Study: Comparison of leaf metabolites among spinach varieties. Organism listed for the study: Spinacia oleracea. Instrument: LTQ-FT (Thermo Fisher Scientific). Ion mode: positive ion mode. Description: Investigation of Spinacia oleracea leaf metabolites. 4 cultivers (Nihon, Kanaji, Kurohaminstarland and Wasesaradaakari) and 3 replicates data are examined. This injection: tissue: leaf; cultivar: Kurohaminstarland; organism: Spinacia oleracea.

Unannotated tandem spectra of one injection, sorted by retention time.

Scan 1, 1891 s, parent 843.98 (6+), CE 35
1085.62;100
814.47;72
895.45;69
741.97;50
991.94;45
972.93;27
903.59;19
685.39;17
951.73;16
877.92;16
923.63;14
1193.43;13
733.05;12
987.67;10

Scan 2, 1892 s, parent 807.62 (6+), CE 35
1012.78;100
759.83;68
919.00;43
847.00;25
741.96;24
1120.47;22
840.67;21
903.56;18
900.00;17
685.38;15
602.76;11
1013.71;9
868.86;9
733.03;9

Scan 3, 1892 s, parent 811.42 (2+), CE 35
736.78;100
680.35;64
737.44;31
788.46;25
1165.56;19
666.20;13
793.59;12
1222.47;11
722.76;11
1066.51;7
1164.39;6
666.91;5
1166.68;5
1065.55;4

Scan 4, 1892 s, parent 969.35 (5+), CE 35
1120.50;100
628.80;15
1158.40;14
685.51;13
1012.95;12
742.38;10
1121.80;10
1538.61;8
1170.31;7
1088.06;6
1196.37;5
732.80;5
1043.95;4
1050.65;4

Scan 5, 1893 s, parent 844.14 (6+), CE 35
1085.62;100
814.49;88
895.52;76
741.99;61
992.10;34
903.50;28
685.46;28
894.84;26
972.76;23
991.48;17
951.72;16
877.53;15
923.47;13
733.05;13

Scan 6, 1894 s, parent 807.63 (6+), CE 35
1012.93;100
759.95;81
918.91;37
685.40;24
840.70;24
1120.68;21
847.09;19
903.38;18
741.75;15
742.46;13
904.04;13
900.00;12
767.32;11
919.62;11

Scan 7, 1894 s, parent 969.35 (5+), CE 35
1120.57;100
1240.55;17
1223.44;13
741.74;12
1518.40;11
1012.38;9
1121.45;9
1158.30;8
1068.55;8
724.33;8
840.20;7
455.59;7
1130.15;6
634.43;6

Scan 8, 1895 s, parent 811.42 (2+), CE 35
736.74;100
680.44;50
737.52;35
788.52;23
1165.57;17
723.00;15
666.19;14
1222.59;10
679.81;10
1164.61;9
666.93;7
1066.49;6
794.12;5
1221.67;5

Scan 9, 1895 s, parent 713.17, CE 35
361.10;100
353.03;10
260.07;7
328.08;5
346.04;4
331.04;4
345.12;4
303.06;2
335.09;2
271.05;2
299.11;1
317.13;1
273.09;1

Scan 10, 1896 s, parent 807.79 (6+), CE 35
1012.83;100
759.82;73
919.01;41
846.83;24
840.66;24
903.55;23
741.88;22
899.92;19
685.22;12
1120.25;11
987.67;10
767.34;10
847.61;8
1120.89;8

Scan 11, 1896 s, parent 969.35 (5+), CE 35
1120.49;100
1195.98;22
619.83;13
1158.31;11
908.64;9
1234.47;7
741.72;7
903.81;6
742.90;5
555.36;4
1410.06;4
671.38;4
1484.18;4
1369.16;4

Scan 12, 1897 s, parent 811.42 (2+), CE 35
736.78;100
680.24;49
737.53;20
666.29;19
680.96;17
1165.48;17
722.84;17
788.32;15
793.64;14
1066.47;10
1164.49;8
1222.60;6
728.45;5
1166.51;5
